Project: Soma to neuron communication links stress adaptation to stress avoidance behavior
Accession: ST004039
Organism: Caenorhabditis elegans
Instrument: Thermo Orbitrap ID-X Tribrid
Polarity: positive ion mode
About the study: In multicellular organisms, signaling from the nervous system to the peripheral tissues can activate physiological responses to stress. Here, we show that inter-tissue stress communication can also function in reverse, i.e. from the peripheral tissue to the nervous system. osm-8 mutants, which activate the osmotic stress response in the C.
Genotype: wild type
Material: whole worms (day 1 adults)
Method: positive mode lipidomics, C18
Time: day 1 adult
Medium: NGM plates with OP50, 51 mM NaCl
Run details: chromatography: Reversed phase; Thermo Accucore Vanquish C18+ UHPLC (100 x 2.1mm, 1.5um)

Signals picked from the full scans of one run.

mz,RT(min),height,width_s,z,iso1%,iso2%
524.3709,5.76,6.9e5,8,-,-,-
796.5122,5.76,1.5e5,9,-,-,-
338.3417,5.79,4.6e5,9,-,-,-
840.5753,5.79,3.0e5,14,1,68,-
808.5487,5.79,2.9e5,12,1,56,-
364.2330,5.82,6.0e5,233,-,-,-
679.5618,5.82,3.2e5,6,-,-,-
378.2486,5.82,2.2e5,257,-,-,-
826.5591,5.84,2.3e5,11,1,53,-
824.5223,5.87,1.5e6,9,1,55,16
816.4807,5.87,1.2e6,6,1,57,-
473.3178,5.87,1.1e6,8,1,27,-
518.3761,5.87,6.2e5,8,1,40,-
560.4228,5.87,6.2e5,8,1,34,-
388.2694,5.87,3.3e5,254,-,-,-
762.5066,5.87,3.2e5,14,1,60,-
450.3061,5.87,2.4e5,164,-,-,-
574.4387,5.87,2.2e5,6,-,-,-
844.5119,5.87,2.0e5,6,-,-,-
531.3713,5.87,1.9e5,6,-,-,-
390.2486,5.89,5.1e5,257,-,-,-
784.5483,5.89,3.1e5,9,1,50,-
480.2803,5.89,1.8e5,134,-,-,-
724.4910,5.92,1.5e6,8,1,44,11
798.5643,5.92,7.3e5,9,1,44,-
430.4253,5.92,2.3e5,6,-,-,-
490.3374,5.92,1.6e5,254,-,-,-
406.2435,5.94,6.1e5,255,-,-,-
484.4359,5.94,5.8e5,9,1,36,-
861.5519,5.94,3.0e5,14,1,48,-
834.5043,5.97,1.3e6,9,1,49,17
816.5745,5.97,5.9e5,11,1,54,-
304.2118,5.97,2.0e5,53,-,-,-
846.5640,5.97,1.9e5,11,1,65,-
646.4161,5.97,1.8e5,11,-,-,-
777.4464,5.99,8.1e5,8,1,40,-
870.5759,5.99,3.9e5,8,1,45,-
842.5685,5.99,3.5e5,6,-,-,-
774.5641,5.99,1.7e5,8,-,-,-
804.4683,6.02,2.5e5,9,1,39,-
810.5644,6.02,1.7e5,27,-,-,-
788.5804,6.02,1.5e5,6,-,-,-
410.3991,6.04,5.9e5,6,-,-,-
476.3292,6.07,5.7e5,6,-,-,-
800.5601,6.07,3.4e5,11,-,-,-
504.3610,6.07,2.8e5,8,-,-,-
459.3025,6.07,2.6e5,8,-,-,-
823.0063,6.07,2.3e5,8,-,-,-
546.4074,6.07,1.7e5,8,-,-,-
712.4910,6.09,4.6e5,11,1,37,-
838.4777,6.09,2.8e5,8,1,45,-
904.5068,6.09,2.5e5,6,-,-,-
824.5435,6.12,3.7e5,8,1,42,-
838.5588,6.14,3.6e5,15,-,-,-
488.3217,6.14,1.5e5,254,-,-,-
760.5486,6.17,4.3e5,9,1,47,-
822.5640,6.20,8.1e5,11,1,49,-
798.5643,6.20,4.1e5,23,1,53,-
826.5954,6.20,2.7e5,9,1,49,-
861.8863,6.20,2.5e5,9,-,-,-
662.4752,6.20,1.9e5,6,-,-,-
861.2181,6.20,1.6e5,8,1,76,-
1291.3232,6.20,1.6e5,5,2,155,-
700.4911,6.22,2.3e5,29,-,-,-
792.4806,6.22,2.0e5,9,-,-,-
504.3165,6.22,1.7e5,192,-,-,-
413.2661,6.25,7.3e5,20,1,34,-
420.2592,6.25,5.6e5,255,-,-,-
1206.7491,6.25,3.7e5,6,2,100,-
397.1832,6.25,2.4e5,17,-,-,-
295.1151,6.25,2.4e5,17,-,-,-
441.2094,6.25,2.1e5,11,-,-,-
381.1883,6.25,2.1e5,18,-,-,-
446.3112,6.25,2.1e5,195,-,-,-
366.2485,6.25,2.1e5,29,-,-,-
394.2434,6.25,2.1e5,23,-,-,-
330.2275,6.25,2.0e5,176,-,-,-
323.1464,6.25,2.0e5,20,-,-,-
311.1463,6.25,2.0e5,26,-,-,-
455.2251,6.25,1.9e5,18,-,-,-
353.1570,6.25,1.9e5,17,-,-,-
368.2279,6.25,1.8e5,20,-,-,-
327.1413,6.25,1.8e5,21,-,-,-
580.4335,6.25,1.8e5,9,-,-,-
403.1938,6.25,1.8e5,15,-,-,-
352.1965,6.25,1.7e5,23,-,-,-
482.2959,6.25,1.7e5,20,-,-,-
413.1782,6.25,1.7e5,12,-,-,-
804.8352,6.25,1.7e5,11,3,170,-
443.2251,6.25,1.6e5,17,-,-,-
824.5231,6.27,8.3e5,9,1,54,-
404.2642,6.27,4.6e5,255,-,-,-
419.3495,6.27,4.2e5,8,-,-,-
306.1911,6.27,4.0e5,160,-,-,-
341.1569,6.27,3.0e5,18,-,-,-
385.1833,6.27,2.7e5,20,-,-,-
478.3010,6.27,2.7e5,190,-,-,-
339.1413,6.27,2.6e5,18,-,-,-
329.1569,6.27,2.5e5,18,-,-,-
383.1676,6.27,2.4e5,17,-,-,-
357.1520,6.27,2.3e5,17,-,-,-
424.2540,6.27,2.2e5,18,-,-,-
345.1519,6.27,2.0e5,17,-,-,-
960.1121,6.27,2.0e5,9,2,109,-
459.2200,6.27,1.9e5,11,-,-,-
399.1989,6.27,1.9e5,18,-,-,-
808.4887,6.27,1.9e5,6,-,-,-
367.1726,6.27,1.9e5,18,-,-,-
425.2145,6.27,1.9e5,20,-,-,-
430.2798,6.27,1.8e5,254,-,-,-
490.3010,6.27,1.8e5,255,-,-,-
415.1939,6.27,1.7e5,18,-,-,-
431.1886,6.27,1.7e5,8,-,-,-
297.1305,6.27,1.7e5,11,-,-,-
421.2545,6.27,1.6e5,17,-,-,-
383.3308,6.30,7.3e5,8,1,32,-
852.5746,6.30,5.9e5,9,1,52,-
442.4254,6.30,3.8e5,9,-,-,-
824.5796,6.30,3.5e5,9,1,54,-
319.3359,6.30,2.1e5,8,-,-,-
506.3322,6.30,1.9e5,23,-,-,-
365.3203,6.30,1.5e5,6,-,-,-
786.5063,6.32,5.6e5,11,1,56,-
810.5045,6.32,4.9e5,12,1,49,-
834.5625,6.32,2.1e5,8,1,52,-
308.2948,6.35,1.7e5,6,-,-,-
376.2692,6.35,1.6e5,26,-,-,-
748.4909,6.37,8.2e5,8,1,54,-
488.3945,6.40,4.1e5,12,1,31,-
419.3154,6.40,2.9e5,18,-,-,-
786.5641,6.40,1.8e5,24,1,54,-
460.3632,6.42,1.4e6,17,1,28,-
465.3183,6.42,3.7e5,15,1,37,-
374.2537,6.42,2.8e5,161,-,-,-
818.4964,6.42,2.8e5,6,-,-,-
345.3363,6.42,1.8e5,6,-,-,-
758.4752,6.45,1.1e6,9,1,52,25
798.5043,6.45,8.9e5,17,1,54,-
411.3831,6.45,4.3e5,6,-,-,-
486.4516,6.45,3.4e5,6,-,-,-
802.5956,6.47,2.2e5,6,-,-,-
885.5939,6.50,1.7e6,9,1,31,-
1250.2931,6.50,4.5e5,14,-,-,-
538.3868,6.50,4.0e5,6,-,-,-
914.6463,6.50,1.9e5,17,-,-,-
837.5280,6.53,6.1e5,14,2,97,-
826.4425,6.53,3.3e5,15,-,-,-
688.4909,6.53,2.2e5,15,-,-,-
826.4963,6.55,1.4e6,12,1,52,-
864.4944,6.55,3.7e5,18,-,-,-
432.7461,6.55,1.7e5,11,-,-,-
1250.7962,6.58,9.3e5,12,1,38,-
774.5060,6.58,9.3e5,8,1,36,-
838.5588,6.58,6.6e5,9,1,24,-
826.4568,6.58,5.7e5,11,1,40,-
825.9000,6.58,2.8e5,11,-,-,-
845.5128,6.58,1.9e5,11,-,-,-
913.6416,6.60,4.6e5,14,-,-,-
927.6577,6.60,4.0e5,12,1,36,-
1251.2982,6.63,5.9e5,14,1,42,-
943.6520,6.65,3.3e5,15,-,-,-
865.4964,6.65,1.7e5,18,-,-,-
850.5257,6.68,1.0e6,20,-,-,-
256.2633,6.68,2.1e5,8,-,-,-
676.4909,6.70,3.2e5,8,1,46,-
419.3153,6.73,1.6e5,12,-,-,-
786.5638,6.75,1.3e6,8,1,52,18
392.2278,6.75,3.1e5,41,-,-,-
822.5631,6.75,2.9e5,12,-,-,-
420.2590,6.75,2.7e5,24,-,-,-
334.2222,6.75,2.5e5,21,-,-,-
432.2954,6.75,1.9e5,17,-,-,-
374.2535,6.75,1.8e5,21,-,-,-
436.3420,6.78,4.5e5,21,-,-,-
346.2222,6.78,3.8e5,35,1,24,-
364.2328,6.78,3.5e5,21,-,-,-
820.5483,6.78,3.0e5,8,1,53,-
829.5827,6.78,2.7e5,6,1,79,-
304.1753,6.78,2.6e5,32,-,-,-
288.2532,6.78,2.4e5,35,-,-,-
348.2015,6.78,2.2e5,37,-,-,-
842.5789,6.78,1.9e5,5,-,-,-
418.2798,6.78,1.8e5,20,-,-,-
461.3665,6.80,3.4e5,20,-,-,-
408.2590,6.80,2.4e5,20,-,-,-
306.1910,6.80,2.2e5,21,-,-,-
360.2016,6.80,2.2e5,37,-,-,-
413.2660,6.80,1.9e5,18,-,-,-
448.2540,6.80,1.8e5,76,-,-,-
462.3060,6.80,1.7e5,20,-,-,-
352.2328,6.80,1.7e5,18,-,-,-
386.2536,6.80,1.6e5,33,-,-,-
379.2157,6.80,1.6e5,81,-,-,-
344.2066,6.83,1.8e5,33,-,-,-
408.2226,6.83,1.5e5,79,-,-,-
834.5036,6.85,4.5e5,11,1,53,-
870.5755,6.85,3.3e5,9,1,49,-
857.5792,6.85,1.9e5,8,-,-,-
774.5061,6.88,1.0e6,8,1,47,-
836.5196,6.88,8.1e5,9,-,-,-
724.4910,6.88,2.4e5,11,1,49,-
734.4755,6.88,1.9e5,9,-,-,-
762.5064,6.88,1.7e5,15,-,-,-
831.5929,6.88,1.6e5,14,-,-,-
714.5067,6.91,1.2e6,15,1,43,10
754.5287,6.91,4.8e5,15,1,22,-
872.5907,6.91,4.5e5,9,1,50,-
800.5794,6.91,3.4e5,12,-,-,-
406.2433,6.91,3.4e5,21,1,22,-
348.2379,6.91,1.9e5,20,-,-,-
412.4147,6.91,1.7e5,9,-,-,-
374.2172,6.91,1.7e5,82,-,-,-
462.2696,6.91,1.7e5,18,-,-,-
506.2957,6.91,1.7e5,15,-,-,-
390.2485,6.93,2.7e5,21,-,-,-
316.2117,6.93,2.5e5,41,-,-,-
388.2693,6.93,2.4e5,20,-,-,-
418.2434,6.93,2.3e5,37,-,-,-
482.4051,6.96,2.0e5,84,-,-,-
661.5278,6.96,1.7e5,6,-,-,-
840.4934,7.01,2.9e5,21,1,60,-
906.5221,7.01,2.0e5,21,1,56,-
802.4984,7.03,1.3e6,6,1,27,9
802.5863,7.03,1.2e6,12,1,44,7
802.4742,7.03,4.9e5,11,1,51,-
814.0295,7.03,3.9e5,12,1,31,-
802.6006,7.03,3.9e5,12,1,37,23
920.6557,7.03,1.9e5,11,-,-,-
903.6574,7.03,1.8e5,18,1,65,-
1241.9402,7.06,9.1e5,8,1,78,27
1214.2936,7.06,3.1e5,9,2,103,-
889.6420,7.06,2.4e5,17,1,51,-
702.5065,7.08,1.2e6,15,1,44,11
802.5769,7.08,1.1e6,15,-,-,-
825.0215,7.08,2.4e5,21,-,-,-
919.6525,7.08,1.8e5,20,-,-,-
664.4910,7.08,1.5e5,8,-,-,-
787.5062,7.11,2.5e5,14,-,-,-
364.1965,7.11,1.6e5,73,-,-,-
404.2641,7.13,2.8e5,11,-,-,-
350.2173,7.13,2.6e5,9,-,-,-
413.2661,7.13,2.4e5,8,-,-,-
840.6105,7.13,1.6e5,6,-,-,-
812.5198,7.16,1.2e6,9,-,-,-
848.5909,7.16,5.5e5,9,1,63,24
774.5644,7.16,2.7e5,8,1,57,-
330.2274,7.16,1.9e5,12,-,-,-
300.1804,7.16,1.8e5,38,-,-,-
392.2642,7.16,1.8e5,32,-,-,-
466.4252,7.16,1.5e5,6,-,-,-
899.5622,7.16,1.5e5,5,-,-,-
750.5065,7.18,1.2e6,9,1,43,-
620.4915,7.18,3.0e5,9,-,-,-
409.3674,7.21,1.9e5,8,-,-,-
295.1903,7.21,1.5e5,76,-,-,-
438.3789,7.21,1.5e5,56,-,-,-
816.5540,7.23,9.9e5,9,1,62,-
427.3780,7.23,4.4e5,8,1,44,-
800.5798,7.26,1.3e6,9,1,50,-
712.4908,7.26,4.0e5,8,1,46,-
828.6492,7.26,2.1e5,9,1,62,-
847.5257,7.26,2.0e5,8,2,64,-
839.5420,7.29,5.1e5,11,2,99,-
915.6590,7.29,4.1e5,15,1,61,-
945.6694,7.29,2.7e5,11,1,46,-
824.5785,7.29,2.3e5,11,1,65,-
827.9139,7.29,1.7e5,11,1,56,-
828.5944,7.31,1.2e6,14,1,62,-
828.4861,7.31,6.4e5,12,1,50,-
1253.3184,7.31,3.7e5,12,2,163,-
828.4721,7.31,2.7e5,12,-,-,-
929.6753,7.31,2.4e5,12,1,77,-
829.1993,7.31,1.7e5,9,-,-,-
932.5392,7.31,1.6e5,15,-,-,-
788.5221,7.34,1.8e6,9,1,52,-
414.4304,7.34,1.7e6,8,1,29,-
361.3828,7.34,1.2e6,8,1,24,-
866.5107,7.34,3.9e5,14,1,72,-
484.4359,7.34,3.7e5,8,-,-,-
840.5483,7.34,2.7e5,12,-,-,-
584.4521,7.34,2.4e5,8,-,-,-
1264.8095,7.34,1.6e5,11,2,88,-
810.5035,7.34,1.6e5,8,-,-,-
419.3858,7.36,1.1e6,8,1,29,-
442.4617,7.36,8.4e5,8,1,29,-
440.4460,7.36,3.3e5,9,-,-,-
874.5440,7.36,2.5e5,6,-,-,-
853.5423,7.36,2.0e5,15,-,-,-
822.5623,7.36,1.7e5,17,-,-,-
820.5114,7.39,1.7e5,6,-,-,-
399.3831,7.41,1.8e6,8,1,26,-
436.3420,7.41,4.0e5,15,1,34,-
752.5669,7.41,3.5e5,9,-,-,-
763.5074,7.41,3.3e5,8,-,-,-
1492.0374,7.41,2.9e5,9,1,122,65
272.1492,7.41,1.6e5,47,-,-,-
810.5755,7.44,1.4e6,9,1,54,20
883.5324,7.44,2.9e5,6,1,49,-
813.5229,7.44,2.6e5,11,-,-,-
448.2904,7.44,2.2e5,17,-,-,-
798.5757,7.44,2.2e5,14,-,-,-
1480.0373,7.44,1.8e5,6,1,65,-
283.1540,7.44,1.8e5,134,-,-,-
623.5033,7.44,1.8e5,6,-,-,-
905.5153,7.44,1.7e5,6,-,-,-
702.5066,7.46,8.7e5,9,1,43,-
690.5068,7.46,5.3e5,12,1,37,-
413.2661,7.46,1.9e5,17,1,41,-
446.2747,7.46,1.6e5,18,-,-,-
362.2173,7.49,6.0e5,82,-,-,-
366.3729,7.49,3.1e5,12,1,28,-
418.2435,7.49,2.3e5,35,-,-,-
408.2590,7.49,2.2e5,14,-,-,-
288.1805,7.49,1.9e5,17,-,-,-
392.2644,7.49,1.8e5,12,-,-,-
316.1754,7.49,1.8e5,87,-,-,-
476.2851,7.49,1.6e5,37,-,-,-
782.4730,7.52,1.9e5,6,-,-,-
418.2798,7.52,1.6e5,15,-,-,-
800.5198,7.54,2.1e6,14,1,49,-
836.5905,7.54,1.1e6,12,1,56,17
722.4754,7.54,6.7e5,6,1,38,16
827.5396,7.54,5.7e5,11,-,-,-
862.6063,7.54,4.2e5,9,-,-,-
782.5501,7.54,2.0e5,14,-,-,-
434.2384,7.54,1.6e5,20,-,-,-
814.5378,7.57,1.3e6,11,1,53,-
874.6071,7.57,2.1e5,9,1,73,-
779.4936,7.57,1.6e5,11,-,-,-
776.5228,7.59,7.9e5,12,1,46,-
838.5351,7.59,4.4e5,15,1,82,-
297.2424,7.59,1.6e5,125,-,-,-
828.5943,7.62,9.4e5,11,-,-,-
866.5102,7.62,2.1e5,15,1,55,-
915.6590,7.62,2.1e5,12,1,70,-
852.5729,7.62,1.8e5,11,1,79,-
828.5012,7.64,1.2e6,11,1,47,11
828.4866,7.64,4.1e5,11,-,-,-
778.4909,7.64,4.0e5,14,-,-,-
778.4998,7.64,2.7e5,12,-,-,-
945.6694,7.64,2.4e5,9,1,44,-
729.5258,7.67,2.0e6,12,1,24,-
840.0453,7.67,2.9e5,8,2,80,-
1253.3171,7.67,2.7e5,8,2,98,-
678.5069,7.67,2.2e5,9,1,41,-
758.5333,7.67,2.0e5,11,1,61,-
1228.3096,7.67,1.9e5,8,2,108,-
851.0356,7.69,2.1e5,12,-,-,-
815.0377,7.69,1.7e5,14,-,-,-
748.4905,7.69,1.5e5,12,-,-,-
255.1590,7.72,2.1e5,40,-,-,-
738.5067,7.74,8.1e5,18,1,47,-
408.2592,7.74,2.1e5,15,-,-,-
670.4678,7.77,8.6e5,8,1,44,-
690.5066,7.77,7.0e5,11,1,40,15
788.5792,7.77,3.3e5,9,1,43,-
448.2904,7.77,2.1e5,15,-,-,-
698.4990,7.79,5.8e5,8,1,48,-
736.4917,7.79,3.9e5,9,1,51,-
711.4946,7.79,3.5e5,8,-,-,-
808.4878,7.79,2.6e5,8,1,55,-
350.2173,7.79,2.5e5,15,-,-,-
302.1962,7.79,2.4e5,15,-,-,-
1456.9884,7.79,2.2e5,6,1,90,-
334.2225,7.79,2.0e5,14,-,-,-
464.2855,7.79,2.0e5,11,-,-,-
322.1860,7.79,1.7e5,18,-,-,-
854.5690,7.82,2.1e6,9,1,53,17
436.3422,7.82,3.7e5,12,1,36,-
364.2330,7.82,3.2e5,14,-,-,-
406.2435,7.82,3.2e5,14,-,-,-
390.2487,7.82,3.1e5,14,-,-,-
420.2592,7.82,2.7e5,18,1,25,-
404.2643,7.82,2.5e5,15,1,32,-
718.5291,7.82,2.4e5,15,-,-,-
320.2068,7.82,2.3e5,14,-,-,-
332.2068,7.82,2.0e5,17,-,-,-
402.2486,7.82,2.0e5,35,-,-,-
432.2956,7.82,1.9e5,14,-,-,-
388.2330,7.82,1.7e5,41,-,-,-
434.2747,7.82,1.5e5,41,-,-,-
804.5927,7.84,4.9e5,11,-,-,-
726.5071,7.84,2.8e5,20,1,54,-
812.5434,7.84,2.2e5,8,1,55,-
432.2590,7.84,1.8e5,18,-,-,-
764.5233,7.89,4.6e5,14,1,46,-
842.5103,7.89,2.4e5,15,-,-,-
696.4840,7.92,3.3e5,8,1,60,93
1483.0036,7.92,2.0e5,8,1,64,-
921.6682,7.92,1.5e5,26,-,-,-
710.4755,7.95,1.7e6,8,1,51,11
814.5366,7.95,7.1e5,12,-,-,-
815.5419,7.95,6.9e5,14,2,69,-
805.5963,7.95,5.6e5,12,-,-,-
707.5694,7.95,2.1e5,11,-,-,-
804.6456,7.95,1.9e5,14,-,-,-
827.0389,7.95,1.9e5,12,-,-,-
748.4915,7.95,1.7e5,15,-,-,-
804.6031,7.97,1.7e6,9,1,43,-
804.6310,7.97,3.5e5,14,-,-,-
